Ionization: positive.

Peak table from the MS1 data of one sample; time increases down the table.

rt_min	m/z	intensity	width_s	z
15.73	564.540	3.7e1	4	-
15.73	596.616	2.6e1	3	-
15.73	565.542	2.5e1	6	-
15.73	512.528	2.3e1	8	-
15.73	539.538	2.2e1	12	-
15.73	690.687	2.2e1	10	-
15.73	716.688	1.3e1	6	-
15.73	167.992	8.6e0	6	-
15.74	610.620	3.5e1	11	-
15.74	524.522	3.3e1	5	-
15.74	522.504	3.0e1	9	-
15.74	102.129	2.0e1	9	-
15.74	625.642	1.7e1	4	-
15.74	928.264	1.6e1	4	-
15.74	507.473	1.2e1	5	-
15.74	483.470	7.1e0	5	-
15.75	576.548	3.4e1	5	-
15.75	588.554	2.5e1	4	-
15.75	772.500	2.2e1	4	-
15.75	666.677	1.8e1	8	-
15.75	508.284	1.3e1	4	-
15.75	384.352	3.1e1	6	-
15.75	715.215	2.3e1	4	-
15.75	601.552	1.9e1	3	-
15.75	561.509	1.8e1	5	-
15.75	727.705	9.1e0	4	-
15.76	113.019	4.9e1	6	-
15.76	574.537	2.9e1	6	-
15.76	587.541	1.9e1	5	-
15.76	495.146	1.8e1	3	-
15.76	239.239	8.1e0	5	-
15.77	592.593	4.2e1	3	-
15.77	567.586	2.6e1	5	-
15.77	581.586	2.4e1	8	-
15.77	527.533	8.1e0	4	-
15.78	604.588	3.4e1	10	-
15.79	602.563	3.2e1	8	-
15.79	649.637	1.7e1	9	-
15.80	674.659	2.2e1	3	-
15.80	112.089	1.4e1	6	-
15.80	677.676	1.2e1	3	-
15.80	532.493	1.2e1	3	-
15.80	564.551	4.6e1	6	-
15.80	550.546	3.7e1	8	-
15.80	596.617	3.3e1	3	-
15.80	520.489	2.3e1	8	-
15.80	584.619	1.5e1	5	-
15.81	540.560	3.1e1	6	-
15.81	579.574	2.8e1	5	-
15.81	633.616	2.1e1	5	-
15.81	621.607	2.1e1	7	-
15.81	535.509	1.9e1	12	-
15.82	621.619	2.5e1	9	-
15.82	631.603	1.8e1	4	-
15.82	286.909	1.3e1	7	-
15.82	583.582	1.2e1	3	-
15.82	102.508	7.1e0	3	-
15.83	537.528	1.7e1	4	-
15.83	715.188	1.6e1	5	-
15.83	673.642	1.4e1	4	-
15.84	223.992	4.3e1	11	-
15.84	574.534	3.1e1	6	-
15.84	522.513	2.3e1	3	-
15.84	644.606	2.2e1	4	-
15.85	182.965	4.2e1	17	-
15.85	646.637	2.9e1	4	-
15.85	605.575	2.4e1	7	-
15.85	539.526	2.4e1	4	-
15.85	591.561	2.3e1	9	-
15.85	101.008	1.7e1	5	-
15.85	391.295	1.3e1	6	-
15.86	636.654	3.7e1	4	-
15.86	526.542	3.0e1	4	-
15.86	534.499	2.8e1	8	-
15.86	638.664	2.5e1	10	-
15.86	165.993	1.9e1	4	-
15.86	550.535	4.6e1	20	-
15.86	650.662	3.0e1	5	-
15.86	551.546	2.2e1	9	-
15.86	507.276	1.8e1	4	-
15.86	514.536	1.4e1	9	-
15.87	382.210	3.5e1	5	-
15.87	339.188	3.5e1	4	-
15.87	283.266	2.4e1	3	-
15.87	471.249	1.1e1	3	-
15.88	608.615	4.2e1	5	1
15.88	632.624	3.0e1	7	-
15.88	607.594	2.6e1	6	-
15.88	534.513	2.5e1	6	-
15.88	560.519	2.2e1	7	-
15.88	589.551	1.6e1	6	-
15.88	663.467	9.1e0	5	-
15.89	566.568	4.8e1	6	-
15.89	604.581	4.1e1	5	-
15.89	524.527	3.4e1	3	-
15.89	553.545	2.3e1	4	-
15.89	453.785	1.5e1	6	-
15.89	313.902	7.1e0	8	-
15.90	564.550	4.6e1	7	-
15.90	618.603	4.1e1	10	-
